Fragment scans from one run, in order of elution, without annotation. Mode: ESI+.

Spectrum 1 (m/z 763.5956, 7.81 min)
strong (>30%): 197.012 213.007 214.985 229.001 433.298 601.488 602.488
medium (5-30%): 179.000 180.982 194.994 196.974 198.991 232.998 240.983 247.012 254.998 603.490 745.579

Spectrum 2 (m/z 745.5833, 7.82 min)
strong (>30%): 224.988 240.983 254.962 254.999 255.997 256.977 274.991 677.483 745.587
medium (5-30%): 238.965 241.982 242.993 257.010 258.992 270.992 325.077 509.295 678.484

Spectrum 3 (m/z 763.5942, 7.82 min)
strong (>30%): 194.997 197.012 213.008 214.985 229.002 433.298 601.486 602.487
medium (5-30%): 179.000 180.977 196.977 198.991 210.991 240.981 247.011 434.301 603.484 747.560

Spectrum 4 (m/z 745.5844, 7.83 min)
strong (>30%): 240.985 254.998 256.978 257.014 677.485 745.582
medium (5-30%): 224.988 238.970 241.984 256.000 258.991 270.992 274.988 325.078 425.207 509.292 663.461 678.490

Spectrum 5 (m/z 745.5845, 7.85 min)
strong (>30%): 240.983 254.999 256.979 274.988 509.300 677.483 745.587
medium (5-30%): 238.970 241.985 242.989 254.965 255.997 257.014 258.993 270.994 325.077 678.492 679.486

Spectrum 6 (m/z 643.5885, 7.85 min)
strong (>30%): 137.008 153.003 155.018 171.014 391.308 643.587
medium (5-30%): 121.012 139.025 172.013 173.011 180.983 189.024 198.991 228.997 392.304 407.295 601.489 641.490

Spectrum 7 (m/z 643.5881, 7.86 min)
strong (>30%): 171.014 643.591
medium (5-30%): 121.014 137.007 153.003 155.019 391.307 392.312 601.483 641.475
weak (<5%): 138.008 172.013 197.012 199.016 229.004 247.024 407.322 602.487

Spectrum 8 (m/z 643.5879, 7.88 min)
strong (>30%): 643.588
medium (5-30%): 137.008 153.002 155.018 171.014 391.304 392.309 601.483
weak (<5%): 121.012 157.019 164.986 172.017 173.013 229.003 393.305 407.300 602.488 641.480

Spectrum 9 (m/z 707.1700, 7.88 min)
strong (>30%): 707.169
medium (5-30%): 223.066 225.043 226.045 299.064 300.059 355.074 356.061 357.071 371.104 373.102 431.082
weak (<5%): 285.009 287.013 301.064 372.106 430.082 447.119

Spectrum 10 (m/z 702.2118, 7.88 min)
strong (>30%): 223.066 225.043 285.012 297.081 299.062 355.072 359.025 371.105 430.087 445.114
medium (5-30%): 167.057 226.042 266.996 356.068 372.100 373.101 429.088 446.125

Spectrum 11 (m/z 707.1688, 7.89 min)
strong (>30%): 707.168
medium (5-30%): 225.044 372.104 373.097
weak (<5%): 223.063 224.064 226.043 227.035 285.008 299.070 300.061 301.057 355.072 357.069 371.101 374.101 431.084 447.121

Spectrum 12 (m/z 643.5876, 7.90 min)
strong (>30%): 155.020 171.013 643.590
medium (5-30%): 121.013 137.009 153.002 154.005 172.014 173.012 179.060 197.010 228.995 391.304 392.312 601.490 602.487 603.493 641.473

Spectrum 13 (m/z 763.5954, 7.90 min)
strong (>30%): 197.012 198.992 210.991 213.007 214.984 229.000 433.300 601.487 602.487
medium (5-30%): 164.985 180.981 194.994 196.975 217.002 232.997 240.983 247.010 603.489

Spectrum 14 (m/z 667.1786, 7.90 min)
strong (>30%): 137.008 153.004 167.054 171.016 359.031 391.319 429.087 430.091 643.584 644.587
medium (5-30%): 155.015 172.017 239.097 285.009 355.071 361.029 431.081 665.575

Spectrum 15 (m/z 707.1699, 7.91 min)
strong (>30%): 707.170
medium (5-30%): 223.063 371.104 373.100
weak (<5%): 225.044 226.043 298.076 299.071 300.063 301.060 356.065 357.069 359.029 372.103 375.103 430.081 446.119 447.121

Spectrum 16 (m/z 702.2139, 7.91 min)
strong (>30%): 167.054 223.063 225.043 267.002 285.008 299.062 355.072 359.025 371.103 429.089 445.120
medium (5-30%): 226.045 281.051 283.030 297.084 372.105 373.099 430.091

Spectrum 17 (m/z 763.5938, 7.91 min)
strong (>30%): 197.009 198.992 213.006 214.987 229.003 247.009 254.998 433.300 601.486 602.490
medium (5-30%): 164.986 180.981 194.994 196.977 210.991 434.302 603.493 747.570

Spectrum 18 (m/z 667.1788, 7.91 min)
strong (>30%): 137.008 153.004 155.019 171.016 391.305 643.589 644.591 665.567
medium (5-30%): 121.014 139.024 172.014 173.019 239.092 285.036 359.038 392.306 429.090 645.592

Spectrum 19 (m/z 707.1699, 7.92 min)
strong (>30%): 707.172
medium (5-30%): 198.995 225.045 285.010 287.014 300.083 302.056 322.337 355.078 357.069 359.034 379.320 431.082 432.080 446.103 601.451 691.617 692.617

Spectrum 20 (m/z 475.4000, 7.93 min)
strong (>30%): 137.007 153.005 171.015 391.302
medium (5-30%): 121.014 154.009 155.016 156.015 164.986 172.013 210.992 223.115 239.115 249.139 270.950 392.309 407.295 473.298

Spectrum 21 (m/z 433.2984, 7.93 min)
strong (>30%): 194.994 213.007 214.003 214.990 229.003 433.301
medium (5-30%): 164.981 167.036 171.016 180.981 196.971 197.014 198.990 210.993 217.000 248.995 268.074 419.765

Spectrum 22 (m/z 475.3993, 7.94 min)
strong (>30%): 155.020 171.014 223.118 239.110 475.397
medium (5-30%): 121.011 137.013 153.007 155.002 168.992 172.021 240.117 391.305 392.308 430.261 434.278 450.415 473.128

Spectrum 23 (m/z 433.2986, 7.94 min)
strong (>30%): 194.993 213.009 214.984 229.003 232.997 433.298
medium (5-30%): 164.984 179.001 196.986 210.988 247.013 248.010 250.968 267.090 281.104 388.787 419.770 420.263

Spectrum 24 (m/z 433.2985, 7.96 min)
strong (>30%): 196.979 197.013 198.991 214.987 229.004 267.087 433.299
medium (5-30%): 155.019 194.997 198.012 212.976 213.009 233.004 247.011 281.102 282.112 301.097 377.270

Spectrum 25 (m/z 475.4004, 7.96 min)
strong (>30%): 153.005 155.018 171.015 223.116 239.114 475.401
medium (5-30%): 121.000 137.007 139.009 139.027 140.024 154.996 172.016 173.009 247.012 391.304 407.305 421.213

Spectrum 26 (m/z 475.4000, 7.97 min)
strong (>30%): 137.009 171.013 475.400
medium (5-30%): 121.012 153.005 155.019 173.015 223.092 223.127 228.997 239.115 254.043 365.168 391.310 392.307 407.302 432.958 433.335

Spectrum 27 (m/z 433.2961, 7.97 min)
strong (>30%): 194.996 197.013 213.007 229.000 232.995 247.011 433.299
medium (5-30%): 198.011 198.993 199.996 200.990 214.001 214.984 217.002 255.007 267.091 281.103 388.786

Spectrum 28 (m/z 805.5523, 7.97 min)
strong (>30%): 179.007 254.998 284.951 298.931 298.974 300.950 302.961 303.970 314.967 316.944 316.980 317.941 330.967 569.263 737.444 805.546
medium (5-30%): 723.428 738.462

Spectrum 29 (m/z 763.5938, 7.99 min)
strong (>30%): 197.012 198.993 213.007 214.988 229.002 240.984 433.301 601.485 602.489
medium (5-30%): 179.002 180.982 194.997 196.976 210.988 247.011 254.999 434.302 603.489

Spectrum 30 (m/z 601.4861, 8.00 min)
strong (>30%): 601.486
medium (5-30%): 194.995 197.011 198.990 213.005 214.990 229.002 232.996 247.012
weak (<5%): 178.999 180.982 196.977 198.012 210.992 214.011 230.002 231.015 267.094

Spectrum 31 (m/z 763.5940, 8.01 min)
strong (>30%): 197.011 213.006 214.986 229.004 433.301 601.486 602.490
medium (5-30%): 179.000 194.995 196.974 198.991 210.991 232.997 240.985 247.013 256.982 434.306 603.485

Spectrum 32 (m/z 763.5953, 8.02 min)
strong (>30%): 197.012 198.990 213.007 229.003 433.300 601.488 602.488
medium (5-30%): 179.001 194.996 196.973 214.985 231.018 232.996 247.012 254.997 603.489 745.576 746.588

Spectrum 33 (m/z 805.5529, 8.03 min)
strong (>30%): 300.945 302.967 314.968 769.672 805.549
medium (5-30%): 194.995 197.014 229.000 231.015 284.956 298.973 303.965 316.947 316.979 317.944 334.958 335.957 738.448

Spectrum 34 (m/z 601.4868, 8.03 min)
strong (>30%): 601.486
medium (5-30%): 179.002 180.980 194.997 197.011 198.990 210.992 213.007 214.987 229.001 231.014 232.997 247.013
weak (<5%): 182.995 196.977 198.010 216.999 281.104

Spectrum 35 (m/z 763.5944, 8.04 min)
strong (>30%): 197.011 213.006 214.988 229.002 247.013 433.299 601.488 602.489
medium (5-30%): 179.001 180.979 194.997 196.975 198.993 217.002 434.297 603.479 745.588 747.567

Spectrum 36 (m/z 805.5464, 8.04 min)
strong (>30%): 197.015 213.003 229.001 254.999 256.979 298.971 300.951 302.964 314.968 315.965 316.978 385.046 737.445 805.553
medium (5-30%): 240.983 301.955 334.961 769.678

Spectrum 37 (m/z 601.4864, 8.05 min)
strong (>30%): 197.011 213.006 229.001 601.486
medium (5-30%): 179.001 180.981 182.995 194.994 196.975 198.990 210.990 214.006 214.986 217.000 231.013 233.005 247.011 281.104

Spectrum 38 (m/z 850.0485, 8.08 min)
strong (>30%): 808.001
medium (5-30%): 99.081 213.004 240.948 245.938 247.010 247.933 258.959 285.008 286.955 391.004 563.972 808.994 829.640 830.630 832.603 846.544 850.044

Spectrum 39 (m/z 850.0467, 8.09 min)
strong (>30%): 807.995 809.010
medium (5-30%): 182.972 229.002 240.948 254.960 255.968 317.943 655.972 805.531 807.536 808.540 829.640 835.679 836.707 846.561 847.555 850.045

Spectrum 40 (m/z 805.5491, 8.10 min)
strong (>30%): 213.007 300.952 302.965 314.965 316.945 316.979 737.457 738.456 805.550
medium (5-30%): 194.991 197.011 255.000 284.955 298.973 304.970 317.948 318.969 387.058

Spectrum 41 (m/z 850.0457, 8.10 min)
strong (>30%): 808.000
medium (5-30%): 182.971 211.128 213.010 229.004 231.002 232.919 245.936 260.982 355.959 675.961 805.536 808.986 809.961 829.643 830.636 846.544 848.528

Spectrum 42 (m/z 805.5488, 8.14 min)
strong (>30%): 300.944 302.964 737.465 769.678 805.549
medium (5-30%): 197.012 229.000 240.983 284.961 301.948 314.962 315.969 316.946 316.982 318.956 330.957 387.067 738.449

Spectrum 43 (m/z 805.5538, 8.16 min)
strong (>30%): 197.014 247.011 300.949 302.969 314.967 316.946 805.552
medium (5-30%): 239.001 255.005 257.024 298.932 316.984 318.977 385.043 387.059 569.261 769.664 795.567

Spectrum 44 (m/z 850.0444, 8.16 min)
strong (>30%): 808.002
medium (5-30%): 194.995 197.006 229.001 240.945 242.965 254.959 256.978 330.959 339.005 388.985 563.958 675.948 805.542 808.994 829.605 846.563 850.054

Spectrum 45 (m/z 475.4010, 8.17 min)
strong (>30%): 171.015 365.166 475.401
medium (5-30%): 121.013 137.005 153.004 155.020 172.018 223.120 239.115 253.046 309.110 366.175 383.179 391.304 392.303 407.295 433.298

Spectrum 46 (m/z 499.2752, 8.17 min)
strong (>30%): 153.001 171.013 475.398 499.276
medium (5-30%): 87.045 116.986 121.010 130.999 138.945 141.019 155.017 172.013 223.115 239.113 334.198 334.980 391.301 476.403

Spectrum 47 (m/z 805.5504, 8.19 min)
strong (>30%): 197.013 210.990 213.004 229.002 255.000 257.009 270.996 300.950 302.963 303.968 314.965 316.942 316.983 334.960 385.047 737.446 769.670 805.547

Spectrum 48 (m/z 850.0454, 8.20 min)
strong (>30%): 807.998
medium (5-30%): 213.008 224.945 245.937 256.987 276.971 302.959 379.316 380.318 563.969 598.408 675.950 675.983 808.998 829.635 830.631 835.695 850.042

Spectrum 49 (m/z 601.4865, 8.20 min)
strong (>30%): 197.011 213.006 229.001 601.486
medium (5-30%): 179.002 180.980 194.997 196.978 198.012 198.991 210.991 214.008 214.985 215.985 217.003 231.011 232.996 247.012

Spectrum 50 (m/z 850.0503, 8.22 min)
strong (>30%): 808.002
medium (5-30%): 155.024 254.964 256.977 266.926 272.971 379.321 402.101 543.979 563.960 806.556 808.998 829.655 830.655 831.628 835.705 846.541 847.548

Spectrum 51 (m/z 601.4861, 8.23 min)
strong (>30%): 194.996 197.012 198.991 213.007 229.001 601.487
medium (5-30%): 164.986 179.000 180.979 196.976 198.011 210.992 214.006 214.986 217.004 230.001 232.995 247.012

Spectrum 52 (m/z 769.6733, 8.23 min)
strong (>30%): 769.675
medium (5-30%): 179.000 180.980 194.995 197.011 198.990 210.991 213.006 214.987 229.001 232.997 247.012
weak (<5%): 182.997 198.011 214.007 217.001 230.001 231.017

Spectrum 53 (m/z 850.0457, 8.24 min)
strong (>30%): 808.001
medium (5-30%): 204.161 213.008 231.011 242.940 245.934 254.982 256.985 260.981 379.318 737.458 808.997 829.630 829.670 830.640 835.686 846.532 850.051

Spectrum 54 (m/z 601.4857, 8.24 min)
strong (>30%): 197.012 213.006 229.002 601.486
medium (5-30%): 164.986 179.002 180.982 194.996 196.975 198.991 210.991 214.009 214.986 217.002 231.015 232.996 247.011 248.012

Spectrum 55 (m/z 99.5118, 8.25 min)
strong (>30%): 97.009
medium (5-30%): 87.006 88.003 89.002 92.998 98.004
weak (<5%): 74.936

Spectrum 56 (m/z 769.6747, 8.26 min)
strong (>30%): 769.674
medium (5-30%): 179.001 180.982 194.996 196.978 197.012 198.992 210.991 213.007 214.988 229.002 232.997 247.012
weak (<5%): 164.986 214.006 216.999 230.002 231.012

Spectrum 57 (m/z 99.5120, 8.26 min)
strong (>30%): 88.004 97.009
medium (5-30%): 98.006

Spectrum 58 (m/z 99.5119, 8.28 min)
strong (>30%): 97.009
medium (5-30%): 80.940 88.005 92.947 98.009

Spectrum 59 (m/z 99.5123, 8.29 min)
strong (>30%): 88.005 97.008
medium (5-30%): 87.956 98.008
weak (<5%): 74.939 88.998

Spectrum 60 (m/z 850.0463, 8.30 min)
strong (>30%): 808.000
medium (5-30%): 213.007 229.002 240.946 245.935 247.011 247.946 256.979 298.932 318.982 334.749 379.317 675.983 809.016 829.636 836.696 847.548 850.052

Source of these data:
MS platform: maXis 4G
Run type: blank
Study: AMG Bloom Attack
MassIVE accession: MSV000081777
